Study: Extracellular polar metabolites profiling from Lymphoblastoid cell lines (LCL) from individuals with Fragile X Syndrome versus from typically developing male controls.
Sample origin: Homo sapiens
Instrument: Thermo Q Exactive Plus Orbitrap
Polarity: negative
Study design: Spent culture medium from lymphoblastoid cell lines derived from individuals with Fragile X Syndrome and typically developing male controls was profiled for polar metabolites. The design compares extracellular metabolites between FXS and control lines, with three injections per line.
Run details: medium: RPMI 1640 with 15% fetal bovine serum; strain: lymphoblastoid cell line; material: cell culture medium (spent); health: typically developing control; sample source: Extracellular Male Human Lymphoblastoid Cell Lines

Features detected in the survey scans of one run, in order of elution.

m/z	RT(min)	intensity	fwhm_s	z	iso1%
267.992	3.87	1.3e5	13	1	7
213.051	3.87	9.7e4	19	-	-
178.025	3.87	5.5e4	27	-	-
126.055	3.87	5.4e4	26	-	-
141.029	3.89	6.3e4	23	-	-
199.081	3.89	5.9e4	35	-	-
108.044	3.92	6.7e4	94	-	-
352.106	3.92	6.3e4	42	-	-
100.998	3.94	9.4e4	14	-	-
76.987	3.94	6.0e4	6	-	-
96.044	3.94	5.5e4	27	-	-
255.089	3.97	1.8e5	22	-	-
115.919	3.97	5.0e4	56	-	-
117.020	3.99	2.0e5	13	-	-
215.093	3.99	8.8e4	62	-	-
226.109	3.99	8.0e4	6	-	-
149.082	3.99	6.3e4	32	-	-
271.095	3.99	6.2e4	6	-	-
120.032	3.99	5.8e4	12	-	-
270.111	3.99	5.4e4	6	-	-
153.066	3.99	5.1e4	19	-	-
107.060	3.99	5.1e4	9	-	-
226.092	3.99	4.9e4	6	-	-
188.093	4.01	1.5e5	46	-	-
92.032	4.01	8.8e4	140	-	-
106.036	4.01	8.1e4	39	-	-
168.041	4.01	6.3e4	16	-	-
214.109	4.01	5.8e4	17	-	-
181.994	4.01	5.7e4	7	-	-
242.013	4.04	2.2e5	12	1	9
211.061	4.04	1.2e5	20	-	-
142.050	4.04	6.6e4	10	-	-
94.037	4.04	6.6e4	93	-	-
136.039	4.04	5.7e4	30	-	-
186.040	4.06	1.4e5	17	-	-
112.022	4.06	8.0e4	13	-	-
106.043	4.09	5.9e4	9	-	-
80.010	4.11	6.4e4	36	-	-
227.997	4.14	2.0e5	13	-	-
73.016	4.14	6.4e4	48	-	-
134.912	4.14	6.0e4	22	-	-
143.915	4.14	5.4e4	29	-	-
152.082	4.14	5.2e4	6	-	-
100.998	4.16	6.4e4	9	-	-
132.039	4.18	1.0e5	65	-	-
119.035	4.18	8.4e4	54	-	-
84.019	4.18	5.5e4	12	-	-
174.078	4.21	2.4e5	54	-	-
228.089	4.21	2.2e5	10	-	-
117.020	4.21	2.2e5	10	-	-
148.062	4.21	1.5e5	7	-	-
230.104	4.21	1.4e5	13	-	-
205.073	4.21	1.2e5	22	-	-
193.072	4.21	1.2e5	10	-	-
227.105	4.21	1.0e5	25	-	-
218.068	4.21	9.4e4	35	-	-
257.116	4.21	9.4e4	10	-	-
137.046	4.21	8.4e4	13	-	-
189.041	4.21	7.7e4	22	-	-
126.030	4.21	7.5e4	38	-	-
146.046	4.21	7.5e4	12	-	-
154.061	4.21	7.2e4	49	-	-
231.100	4.21	7.1e4	4	-	-
164.065	4.21	7.1e4	25	-	-
215.068	4.21	6.9e4	38	-	-
123.066	4.21	6.8e4	25	-	-
259.095	4.21	6.4e4	5	-	-
137.054	4.21	6.3e4	13	-	-
207.088	4.21	6.2e4	13	-	-
123.044	4.21	5.9e4	48	-	-
197.057	4.21	5.9e4	32	-	-
180.041	4.21	5.8e4	9	-	-
170.071	4.21	5.8e4	20	-	-
131.060	4.21	5.8e4	20	-	-
155.045	4.21	5.8e4	27	-	-
189.089	4.21	5.6e4	27	-	-
174.041	4.21	5.5e4	30	-	-
268.095	4.21	5.5e4	64	-	-
151.070	4.21	5.3e4	6	-	-
192.077	4.21	5.1e4	9	-	-
238.073	4.21	5.1e4	13	-	-
195.067	4.21	4.9e4	10	-	-
214.109	4.21	4.9e4	6	-	-
176.065	4.21	4.8e4	7	-	-
208.062	4.21	4.7e4	13	-	-
289.102	4.23	4.2e5	26	1	22
333.092	4.23	9.7e4	30	-	-
136.998	4.23	8.7e4	78	-	-
389.091	4.24	7.4e4	20	1	19
249.063	4.26	3.5e5	13	1	11
277.018	4.26	1.7e5	11	1	18
181.017	4.26	6.1e4	17	-	-
122.024	4.26	5.2e4	14	-	-
433.017	4.28	1.0e5	13	-	-
134.060	4.30	2.7e5	19	-	-
158.081	4.30	7.4e4	29	-	-
162.892	4.30	5.1e4	30	-	-
404.165	4.30	5.0e4	36	1	21
221.104	4.30	5.0e4	39	-	-
255.114	4.31	5.3e4	56	-	-
